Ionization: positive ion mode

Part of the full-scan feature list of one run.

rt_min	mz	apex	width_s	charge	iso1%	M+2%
15.26	648.645	2.9e1	9	-	-	-
15.26	588.553	2.8e1	10	-	-	-
15.26	537.529	2.0e1	6	-	-	-
15.26	628.578	1.8e1	6	-	-	-
15.26	451.782	1.6e1	4	-	-	-
15.26	468.459	1.5e1	5	-	-	-
15.26	530.466	1.3e1	4	-	-	-
15.26	653.664	1.2e1	4	-	-	-
15.26	684.655	1.1e1	4	-	-	-
15.26	552.544	4.1e1	5	-	-	-
15.26	568.580	2.9e1	10	-	-	-
15.26	560.510	2.7e1	6	-	-	-
15.26	567.570	1.9e1	5	-	-	-
15.26	692.711	1.5e1	4	-	-	-
15.26	112.083	1.3e1	4	-	-	-
15.26	131.529	1.0e1	3	-	-	-
15.27	138.982	3.8e1	9	-	-	-
15.27	603.411	2.5e1	5	-	-	-
15.27	662.643	2.2e1	5	-	-	-
15.27	626.583	2.2e1	6	-	-	-
15.28	622.626	3.7e1	7	-	-	-
15.28	616.579	2.2e1	3	-	-	-
15.28	244.883	2.1e1	3	-	-	-
15.28	556.575	2.0e1	5	-	-	-
15.28	640.619	1.4e1	4	-	-	-
15.28	273.167	1.3e1	4	-	-	-
15.29	550.537	4.4e1	7	-	-	-
15.29	636.643	3.4e1	7	-	-	-
15.29	594.597	3.3e1	4	-	-	-
15.29	546.501	3.3e1	4	-	-	-
15.29	646.619	3.2e1	6	-	-	-
15.29	588.542	2.6e1	4	-	-	-
15.29	661.668	1.7e1	3	-	-	-
15.29	101.967	1.4e1	3	-	-	-
15.30	522.495	3.6e1	6	-	-	-
15.30	644.606	3.0e1	9	-	-	-
15.30	525.512	1.9e1	7	-	-	-
15.30	630.603	1.9e1	3	-	-	-
15.30	575.527	1.8e1	5	-	-	-
15.31	427.305	5.2e1	5	-	-	-
15.31	608.613	3.9e1	21	-	-	-
15.31	610.624	3.1e1	6	-	-	-
15.31	508.276	2.9e1	9	-	-	-
15.31	624.638	2.7e1	8	-	-	-
15.31	600.543	2.5e1	5	-	-	-
15.31	223.989	5.3e1	8	-	-	-
15.31	658.635	2.0e1	5	-	-	-
15.31	589.543	1.9e1	3	-	-	-
15.31	603.556	1.7e1	5	-	-	-
15.31	665.679	1.4e1	7	-	-	-
15.32	241.888	3.2e1	5	-	-	-
15.32	520.474	2.3e1	4	-	-	-
15.32	523.507	1.9e1	3	-	-	-
15.32	505.254	1.5e1	6	-	-	-
15.32	302.902	1.1e1	5	-	-	-
15.33	223.992	4.4e1	12	-	-	-
15.33	140.962	3.4e1	7	-	-	-
15.33	441.288	1.2e1	4	-	-	-
15.33	706.718	1.0e1	5	-	-	-
15.34	559.133	4.8e1	4	-	-	-
15.34	578.562	4.1e1	9	-	-	-
15.34	245.880	3.5e1	15	-	-	-
15.34	624.648	2.8e1	4	-	-	-
15.34	124.967	1.5e1	17	-	-	-
15.34	575.541	1.5e1	4	-	-	-
15.34	597.610	1.4e1	7	-	-	-
15.34	109.521	1.2e1	6	-	-	-
15.35	548.505	3.9e1	7	-	-	-
15.35	634.622	3.8e1	4	-	-	-
15.35	582.598	3.7e1	14	-	-	-
15.35	554.555	3.7e1	3	-	-	-
15.35	508.486	3.6e1	15	-	-	-
15.35	568.576	2.9e1	5	-	-	-
15.35	546.494	2.6e1	15	-	-	-
15.35	506.470	2.5e1	9	-	-	-
15.35	100.959	2.5e1	15	-	-	-
15.35	658.620	2.0e1	5	-	-	-
15.35	642.596	1.9e1	3	-	-	-
15.35	102.127	1.6e1	4	-	-	-
15.35	492.457	1.6e1	6	-	-	-
15.35	570.587	1.5e1	3	-	-	-
15.35	663.661	1.4e1	8	-	-	-
15.35	136.025	1.4e1	4	-	-	-
15.35	102.506	1.2e1	10	-	-	-
15.35	112.915	1.0e1	5	-	-	-
15.35	314.273	1.0e1	5	-	-	-
15.36	496.485	3.2e1	7	-	-	-
15.36	508.267	3.0e1	4	-	-	-
15.36	638.657	2.7e1	9	-	-	-
15.36	494.801	2.3e1	5	-	-	-
15.36	600.558	2.2e1	5	-	-	-
15.36	612.654	1.1e1	4	-	-	-
15.37	538.532	4.8e1	21	-	-	-
15.37	590.563	4.4e1	24	-	-	-
15.37	534.503	3.9e1	19	-	-	-
15.37	688.662	2.0e1	5	-	-	-
15.37	676.665	1.8e1	5	-	-	-
15.37	651.638	1.6e1	5	-	-	-
15.37	544.501	1.6e1	5	-	-	-
15.37	399.312	1.2e1	4	-	-	-
15.37	450.389	2.4e1	6	-	-	-
15.37	659.645	1.2e1	4	-	-	-
15.37	587.537	1.1e1	5	-	-	-
15.37	185.119	1.0e1	9	-	-	-
15.38	580.582	5.0e1	14	-	-	-
15.38	622.622	3.5e1	3	-	-	-
15.38	583.601	1.9e1	5	-	-	-
15.38	530.465	1.1e1	5	-	-	-
15.39	574.533	3.3e1	4	-	-	-
15.39	638.638	3.0e1	6	-	-	-
15.39	649.649	2.1e1	6	-	-	-
15.39	675.662	1.4e1	8	-	-	-
15.39	183.969	1.4e1	6	-	-	-
15.40	624.633	3.1e1	3	-	-	-
15.40	138.978	3.0e1	3	-	-	-
15.40	715.193	1.4e1	6	-	-	-
15.40	338.339	1.4e1	5	-	-	-
15.40	102.130	1.3e1	6	-	-	-
15.40	102.087	1.0e1	4	-	-	-
15.41	608.609	4.3e1	4	-	-	-
15.41	522.500	4.1e1	17	-	-	-
15.41	526.533	3.4e1	21	-	-	-
15.41	660.641	2.7e1	10	-	-	-
15.41	533.492	1.7e1	5	-	-	-
15.41	495.485	1.2e1	3	-	-	-
15.42	604.572	4.1e1	5	-	-	-
15.42	146.981	3.5e1	26	-	-	-
15.42	510.506	3.4e1	11	-	-	-
15.42	692.618	3.1e1	3	-	-	-
15.42	413.285	2.5e1	5	-	-	-
15.42	577.549	2.4e1	12	-	-	-
15.42	112.969	2.1e1	6	-	-	-
15.42	688.677	2.0e1	4	-	-	-
15.42	535.504	2.0e1	7	-	-	-
15.42	547.504	1.8e1	9	-	-	-
15.42	570.601	1.8e1	4	-	-	-
15.42	566.559	4.6e1	10	-	-	-
15.42	568.588	3.9e1	7	-	-	-
15.42	650.656	2.8e1	6	-	-	-
15.42	515.357	2.6e1	3	-	-	-
15.42	494.817	2.3e1	5	-	-	-
15.42	113.517	1.7e1	4	-	-	-
15.42	306.892	1.6e1	2	-	-	-
15.43	618.602	3.4e1	7	1	56	-
15.43	624.653	3.0e1	10	-	-	-
15.43	525.521	2.1e1	5	-	-	-
15.43	468.450	1.7e1	13	-	-	-
15.43	256.913	1.4e1	6	-	-	-
15.44	510.499	4.0e1	8	-	-	-
15.44	588.547	3.4e1	10	-	-	-
15.44	565.550	2.9e1	6	-	-	-
15.44	658.628	2.6e1	9	-	-	-
15.44	586.541	2.1e1	5	-	-	-
15.44	286.902	2.1e1	11	-	-	-
15.44	103.958	2.0e1	8	-	-	-
15.44	670.635	1.8e1	5	-	-	-
15.44	587.531	1.7e1	4	-	-	-
15.44	510.391	1.4e1	4	-	-	-
15.44	504.454	1.3e1	3	-	-	-
15.45	101.010	3.3e1	11	-	-	-
15.45	529.249	2.4e1	4	-	-	-
15.45	607.606	2.1e1	15	-	-	-
15.45	686.658	2.0e1	3	-	-	-
15.45	506.477	1.9e1	6	-	-	-
15.45	623.614	1.9e1	8	-	-	-
15.45	182.191	1.4e1	3	-	-	-
15.46	674.671	2.5e1	6	-	-	-
15.46	637.647	1.7e1	9	-	-	-
15.46	186.152	1.4e1	7	-	-	-
15.46	495.466	1.3e1	6	-	-	-
15.46	505.251	1.2e1	3	-	-	-
15.47	582.591	3.7e1	8	-	-	-
15.47	660.657	3.0e1	4	-	-	-
15.47	644.607	2.6e1	4	-	-	-
15.47	584.518	1.5e1	5	-	-	-
15.47	571.611	1.0e1	4	-	-	-
15.48	606.591	4.5e1	7	-	-	-
15.48	652.666	2.9e1	12	-	-	-
15.48	577.543	2.1e1	8	-	-	-
15.48	484.494	2.0e1	4	-	-	-
15.48	158.960	2.0e1	4	-	-	-
15.48	611.623	1.7e1	5	-	-	-
15.48	110.519	1.0e1	3	-	-	-
15.48	536.513	4.4e1	4	-	-	-
15.48	534.495	2.9e1	4	-	-	-
15.48	675.656	1.8e1	5	-	-	-
15.48	700.688	1.6e1	7	-	-	-
15.48	705.490	1.4e1	4	-	-	-
15.48	626.551	1.2e1	4	-	-	-
15.49	630.593	3.1e1	6	-	-	-
15.49	658.639	2.3e1	4	-	-	-
15.49	561.514	2.1e1	6	-	-	-
15.49	505.263	1.2e1	5	-	-	-
15.49	454.445	1.2e1	3	-	-	-
15.49	712.682	1.0e1	4	-	-	-
15.50	496.490	2.7e1	4	-	-	-
15.50	565.561	2.6e1	7	-	-	-
15.50	563.544	2.5e1	8	-	-	-
15.50	714.682	1.1e1	6	-	-	-
15.50	102.507	1.1e1	8	-	-	-
